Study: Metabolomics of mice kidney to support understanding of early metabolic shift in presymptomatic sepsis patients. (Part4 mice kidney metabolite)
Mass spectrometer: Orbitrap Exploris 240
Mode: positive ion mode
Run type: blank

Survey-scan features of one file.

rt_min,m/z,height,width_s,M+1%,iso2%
10.57,279.232,1.6e5,7,-,-
10.57,391.342,8.1e4,3,-,-
10.57,438.343,7.3e4,3,-,-
10.57,684.296,5.8e4,4,-,-
10.58,394.316,8.4e4,3,-,-
10.58,213.185,7.9e4,37,-,-
10.58,482.369,7.2e4,3,-,-
10.58,113.096,6.8e4,5,-,-
10.59,463.343,6.1e4,4,-,-
10.60,556.442,5.5e5,7,36,-
10.60,379.238,4.7e5,5,29,-
10.60,250.086,2.7e5,5,-,-
10.60,362.212,2.2e5,4,-,-
10.60,384.194,1.4e5,3,-,-
10.60,399.347,8.1e4,11,-,-
10.61,572.454,1.2e5,3,-,-
10.61,481.817,8.2e4,31,-,-
10.61,254.248,7.3e4,3,-,-
10.61,220.935,7.2e4,7,-,-
10.61,103.050,7.1e4,6,-,-
10.62,513.419,2.2e5,6,-,-
10.62,189.112,1.2e5,18,-,-
10.62,771.476,9.6e4,4,-,-
10.62,119.085,8.3e4,14,-,-
10.62,67.054,7.2e4,5,-,-
10.63,173.117,2.3e5,10,-,-
10.63,352.246,1.5e5,5,-,-
10.63,135.080,1.1e5,6,-,-
10.63,142.123,1.0e5,9,-,-
10.63,361.306,9.6e4,4,-,-
10.63,223.088,9.0e4,3,-,-
10.63,469.296,7.4e4,14,-,-
10.63,211.206,7.4e4,3,-,-
10.63,295.226,6.9e4,5,-,-
10.63,350.327,6.5e4,9,-,-
10.63,440.268,5.8e4,7,-,-
10.63,369.384,5.7e4,5,-,-
10.64,188.128,2.7e5,5,-,-
10.64,341.209,1.9e5,5,-,-
10.64,320.279,9.7e4,3,-,-
